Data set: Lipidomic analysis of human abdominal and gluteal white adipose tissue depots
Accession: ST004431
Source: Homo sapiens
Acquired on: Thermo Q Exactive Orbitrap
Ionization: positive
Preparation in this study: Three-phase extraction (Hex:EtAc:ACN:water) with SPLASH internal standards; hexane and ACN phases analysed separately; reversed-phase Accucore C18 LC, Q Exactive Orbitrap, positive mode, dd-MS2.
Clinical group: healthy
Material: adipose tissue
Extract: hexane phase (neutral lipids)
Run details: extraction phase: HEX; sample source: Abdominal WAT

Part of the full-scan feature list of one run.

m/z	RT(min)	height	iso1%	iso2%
517.4298	23.69	3.6e5	-	-
634.8765	23.69	1.9e5	-	-
880.7417	23.69	1.7e5	-	-
644.4950	23.69	1.6e5	-	-
425.3666	23.69	1.1e5	-	-
943.8869	23.73	6.2e5	-	-
1102.9962	23.73	5.6e5	85	-
968.8977	23.73	4.0e5	-	-
966.8881	23.73	3.6e5	-	-
551.5402	23.73	1.9e5	-	-
285.2427	23.73	1.8e5	-	-
439.3830	23.73	1.7e5	-	-
279.1805	23.73	1.5e5	-	-
257.1902	23.73	1.2e5	-	-
309.2276	23.77	2.3e5	-	-
283.2271	23.77	1.5e5	-	-
906.7036	23.82	1.1e6	74	-
1115.7692	23.82	6.0e5	69	-
419.2478	23.82	4.4e5	-	-
584.4742	23.82	2.2e5	-	-
1076.9765	23.82	2.0e5	-	-
1047.7805	23.86	1.2e6	72	-
1155.0278	23.86	1.1e6	-	-
996.7806	23.86	9.4e5	46	-
978.9075	23.86	7.6e5	70	-
907.1556	23.86	5.1e5	-	-
474.3071	23.86	4.2e5	-	-
1037.7510	23.86	3.2e5	70	53
794.7952	23.86	1.8e5	-	-
835.7555	23.86	1.7e5	-	-
601.5212	23.86	1.6e5	-	-
969.7645	23.91	1.1e6	55	44
905.9734	23.91	5.0e5	-	-
865.7680	23.91	2.3e5	-	-
647.3847	23.91	1.8e5	-	-
313.3662	23.91	1.7e5	-	-
844.7393	23.91	1.7e5	-	-
553.4151	23.91	1.7e5	-	-
724.6099	23.91	1.5e5	-	-
637.3062	23.91	1.2e5	-	-
867.7794	23.95	1.1e6	71	-
452.3227	23.95	8.2e5	-	-
911.7103	23.95	3.6e5	-	-
396.3675	23.95	3.5e5	-	-
403.2333	23.95	3.4e5	-	-
1105.7371	23.95	3.1e5	-	-
837.7741	23.95	2.9e5	-	-
1183.7559	23.95	2.6e5	-	-
350.3269	23.95	2.6e5	-	-
401.2177	23.95	1.9e5	-	-
377.3266	23.95	1.5e5	-	-
940.8698	23.99	1.0e6	77	-
1159.9822	23.99	3.2e5	-	-
921.8275	23.99	2.9e5	-	-
1143.0265	24.04	2.8e5	68	-
967.8088	24.04	2.5e5	86	-
483.4095	24.04	2.0e5	-	-
597.4412	24.04	1.8e5	-	-
330.2641	24.04	1.2e5	-	-
824.8083	24.08	1.5e6	68	22
917.8739	24.08	1.1e6	-	-
873.8280	24.08	7.0e5	-	-
874.8303	24.08	6.4e5	-	-
488.3956	24.08	5.5e5	32	-
923.8045	24.08	4.5e5	82	-
333.3001	24.08	1.4e5	-	-
880.9061	24.13	9.5e5	59	-
880.9498	24.13	6.4e5	66	-
1021.7641	24.13	4.8e5	69	-
818.7244	24.13	2.3e5	-	-
902.8550	24.13	2.0e5	-	-
943.7470	24.17	5.8e5	57	-
978.8546	24.17	5.5e5	-	-
551.5042	24.17	4.5e5	56	-
952.8899	24.17	3.8e5	52	-
1089.7508	24.17	3.4e5	-	-
341.3054	24.17	3.1e5	-	-
1133.9686	24.17	1.9e5	-	-
764.6411	24.17	1.5e5	-	-
772.5435	24.17	1.4e5	-	-
516.4270	24.21	1.1e6	-	-
1183.0596	24.21	5.4e5	86	-
1017.8819	24.21	4.7e5	70	-
795.7274	24.21	4.3e5	-	-
468.3905	24.21	4.1e5	-	-
890.8184	24.21	3.9e5	-	-
452.3954	24.21	3.0e5	-	-
904.7584	24.21	2.5e5	-	-
1038.9409	24.21	1.9e5	-	-
918.8109	24.21	1.6e5	-	-
336.3112	24.21	1.4e5	-	-
841.7625	24.26	5.0e5	57	-
563.5405	24.26	2.4e5	-	-
870.7584	24.26	1.8e5	-	-
545.4615	24.26	1.7e5	-	-
847.8128	24.30	1.3e6	73	21
942.8856	24.30	1.0e6	74	-
937.7800	24.30	3.3e5	-	-
916.7903	24.30	2.7e5	-	-
1067.0118	24.30	2.6e5	92	-
